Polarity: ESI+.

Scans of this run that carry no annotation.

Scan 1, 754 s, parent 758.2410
73.0505|74
147.0710|381
149.0507|229
207.0394|173
221.0917|330
265.0274|55
267.0081|131
281.0596|999
282.0605|239
283.0581|91
324.9962|67
326.9758|280
327.9767|60
341.0281|523
342.0281|132
343.0259|59
355.0805|88
415.0486|96

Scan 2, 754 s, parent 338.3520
69.0737|14
74.0644|19
83.0892|25
88.0799|152
93.0745|14
95.0893|12
100.0804|13
102.0957|97
116.1111|28
256.2717|999
257.2747|168
258.2770|12
338.3522|12

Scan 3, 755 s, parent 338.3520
69.0729|24
74.0631|18
79.0587|20
81.0736|12
83.0905|30
88.0797|107
93.0765|13
95.0892|22
97.0697|15
97.1054|23
100.0796|14
102.0953|111
107.0903|16
116.1094|39
135.1201|16
256.2719|999
257.2766|167
338.3506|13

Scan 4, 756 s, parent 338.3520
69.0738|15
79.0564|31
81.0734|18
83.0896|35
88.0802|104
91.0574|19
93.0745|47
95.0877|60
97.0690|20
97.1059|46
100.0802|23
102.0949|98
107.0913|19
116.1122|28
135.1215|17
172.1725|17
256.2719|999
257.2748|142

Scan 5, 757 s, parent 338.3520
69.0733|31
74.0636|39
79.0576|25
81.0736|50
83.0907|73
88.0794|121
93.0745|41
95.0893|62
97.0682|34
97.1071|21
102.0940|90
107.0919|20
109.1057|26
116.1103|44
121.1051|36
135.1186|27
256.2722|999
257.2771|136

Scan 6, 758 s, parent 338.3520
69.0739|75
79.0580|85
81.0737|106
83.0892|206
91.0588|88
93.0745|118
95.0907|164
97.0671|67
97.1056|108
102.0963|100
107.0906|65
109.0698|56
111.0849|66
116.1132|50
121.1063|73
159.1153|61
256.2721|999
257.2736|144

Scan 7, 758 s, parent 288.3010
70.0698|308
71.0903|72
88.0783|695
102.0968|92
106.0899|637
109.0108|185
124.0936|61
148.0245|124
149.0354|999
150.0394|207
162.0422|395
178.0744|101
178.9716|90
205.0220|110
248.9974|229
270.2872|199
271.2863|57
288.2980|475

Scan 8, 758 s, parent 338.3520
67.0565|80
72.0836|57
79.0572|44
81.0747|155
83.0903|199
88.0792|135
91.0582|86
93.0741|214
95.0879|88
97.0680|60
97.1045|91
102.0974|58
107.0904|88
116.1147|45
121.1041|93
135.1226|54
256.2705|999
257.2763|78

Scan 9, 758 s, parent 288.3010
70.0695|494
77.0360|91
88.0799|954
89.0844|94
106.0900|480
109.0149|132
136.0273|94
149.0359|999
150.0407|258
162.0438|371
203.0078|113
205.0237|200
206.0237|109
222.9394|137
248.9827|121
248.9975|328
250.9729|92
270.2892|478

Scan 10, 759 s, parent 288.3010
70.0686|306
88.0796|908
102.0497|110
102.0967|174
106.0920|999
109.0151|167
148.0253|152
149.0335|871
150.0437|143
162.0431|494
178.9763|161
203.0083|162
222.9443|229
248.9968|205
250.9691|102
270.2897|257
280.0922|140
288.3026|758

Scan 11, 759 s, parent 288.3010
70.0682|506
71.0740|106
88.0803|999
95.0917|68
102.0960|283
106.0905|810
148.0244|142
149.0329|748
149.0512|124
162.0424|226
176.9916|134
179.0072|116
190.1248|68
205.0240|134
244.2727|72
248.9919|329
270.2874|281
288.2993|602

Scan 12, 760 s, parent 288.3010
70.0684|207
71.0895|142
88.0797|999
102.0973|261
106.0809|155
106.0918|555
149.0375|476
162.0360|93
178.9691|182
203.0083|81
205.0263|71
247.0101|120
248.9940|390
250.9712|306
251.0407|92
270.2779|70
270.2897|116
288.2992|739

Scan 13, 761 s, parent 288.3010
70.0700|306
71.0861|75
88.0785|999
102.0944|55
106.0907|718
149.0375|115
163.0462|43
176.9879|53
178.9676|146
192.9889|43
203.0169|56
205.0225|214
222.9433|54
248.9984|244
252.9596|183
268.9860|107
270.2852|182
288.2984|373

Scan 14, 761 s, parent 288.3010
70.0697|498
71.0885|63
85.1057|60
88.0794|999
106.0904|739
136.0322|48
203.0158|111
205.0226|143
210.0095|50
222.9436|100
226.2646|59
244.2665|105
248.9956|228
249.9984|100
250.9774|73
255.9262|66
270.2802|94
288.2974|578

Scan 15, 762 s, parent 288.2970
61.9819|60
70.0687|361
71.0880|97
79.0588|64
88.0793|999
102.0961|170
106.0915|731
179.0062|142
193.9805|64
203.0065|177
205.0278|237
223.0388|69
248.9938|276
250.9633|155
250.9959|133
252.9600|135
270.2844|124
288.2977|467

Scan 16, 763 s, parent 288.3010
70.0702|355
86.0638|190
88.0792|999
89.0822|111
102.0969|244
106.0901|945
150.0414|101
177.0003|140
178.9637|120
178.9958|131
202.9985|161
203.0123|96
248.9973|409
249.9951|146
250.9747|165
252.9514|108
270.2914|408
288.2990|741

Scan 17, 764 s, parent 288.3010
70.0674|509
72.0923|146
87.0664|177
88.0803|999
102.0955|140
106.0905|897
150.0667|104
179.0103|180
192.9854|101
205.0215|147
205.0395|111
205.1219|104
210.9972|164
244.2701|113
248.9977|815
250.9764|279
252.9501|307
288.3001|965

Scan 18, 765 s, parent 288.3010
70.0692|359
71.0891|82
88.0788|999
89.0814|69
102.0969|215
106.0902|772
110.0644|80
149.0356|88
178.9684|67
179.0082|94
192.9820|71
205.0233|128
247.0477|70
248.9970|385
250.9698|69
252.9568|94
265.9912|61
288.2995|772

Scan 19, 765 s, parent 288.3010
70.0678|457
88.0798|999
102.0967|132
106.0910|604
174.9647|74
178.9707|151
179.0040|200
180.0095|70
205.0233|185
206.0333|72
222.9507|97
223.0321|106
248.9946|372
249.9961|125
250.9789|240
252.9577|98
270.2849|177
288.3016|612

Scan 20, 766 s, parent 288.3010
70.0703|528
88.0798|999
89.0783|86
102.0960|175
106.0904|758
176.9894|71
178.9711|110
179.0094|148
192.9869|80
203.0093|167
204.0078|78
205.0175|103
205.0349|98
207.0034|181
244.2747|82
248.9976|427
250.9795|273
270.2913|150

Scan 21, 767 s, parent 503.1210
73.0490|132
147.0712|434
149.0491|216
221.0961|73
248.9934|82
265.0273|203
266.0278|82
266.0415|34
267.0252|53
268.0066|51
281.0591|999
282.0616|202
283.0553|93
312.2894|50
326.9756|244
327.9796|53
328.9842|29
462.1816|36

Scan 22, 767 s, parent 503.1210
73.0519|65
147.0710|463
148.0716|93
149.0512|323
150.0551|50
207.0379|40
221.0900|124
222.0947|69
248.9996|70
260.9627|40
265.0295|362
281.0602|999
282.0656|166
283.0563|87
326.9773|267
327.9756|121
328.9722|40
341.0188|32

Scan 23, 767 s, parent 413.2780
59.9891|55
73.0503|243
83.0885|170
88.0241|126
97.1055|79
116.0554|492
125.0237|141
136.1269|55
151.0291|78
172.1201|118
189.0192|108
211.9752|97
296.9333|79
301.1448|124
301.1552|57
326.9758|999
327.9727|295
399.0144|186

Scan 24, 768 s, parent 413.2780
73.0499|289
88.0227|68
88.0301|74
116.0588|308
130.0673|49
133.0182|118
147.0827|77
151.0243|68
171.0142|205
189.0203|605
198.1282|49
257.1352|52
301.1476|509
326.9715|999
327.9936|74
371.0705|88
371.1835|112
374.7426|60

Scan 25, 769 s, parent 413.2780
73.0507|293
88.0265|298
91.0593|74
116.0565|830
171.0146|78
172.1218|213
189.0203|595
202.2058|115
202.2277|119
230.2563|366
250.9662|135
267.0018|112
269.9784|112
301.1481|426
302.1468|102
326.9780|999
327.9663|107
327.9814|133

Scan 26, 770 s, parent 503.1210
73.0497|138
147.0718|533
148.0724|52
149.0506|211
221.0900|154
248.9964|231
249.9951|50
265.0283|293
266.0217|144
267.0173|114
281.0602|999
282.0587|158
283.0569|130
326.9749|333
327.9805|96
328.9814|59
341.0239|39
344.9821|38

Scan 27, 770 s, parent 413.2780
73.0492|492
116.0569|134
133.0190|266
171.0091|151
172.1190|110
202.2176|120
230.2539|375
231.2605|93
250.9892|155
251.9767|136
252.9490|242
252.9752|294
267.0014|212
268.0067|251
301.1524|356
326.9774|999
327.9753|230
328.9786|142

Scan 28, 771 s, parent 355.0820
73.0502|842
81.0749|70
88.0806|554
97.0549|186
99.0671|109
222.9440|194
224.9324|86
250.9769|982
251.9790|243
252.9540|405
252.9764|87
253.9634|169
254.9409|286
255.9304|145
267.0080|999
268.0097|161
268.9942|324
270.9599|80

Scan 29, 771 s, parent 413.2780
73.0505|837
88.0268|233
116.0569|483
149.0344|97
172.1179|399
189.0179|149
199.2283|149
202.2253|145
250.9805|403
251.9761|197
252.9630|242
267.0085|555
269.0123|151
269.9973|100
296.9281|115
326.9763|999
327.9846|152
371.1716|100

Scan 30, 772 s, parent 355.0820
59.0338|65
73.0506|892
74.0517|81
88.0235|174
88.0804|390
95.0331|82
95.0905|120
97.0523|67
99.0732|72
102.0931|74
224.9446|92
250.9761|999
251.9782|424
252.9572|441
253.9573|131
267.0109|555
268.9936|407
324.9968|278
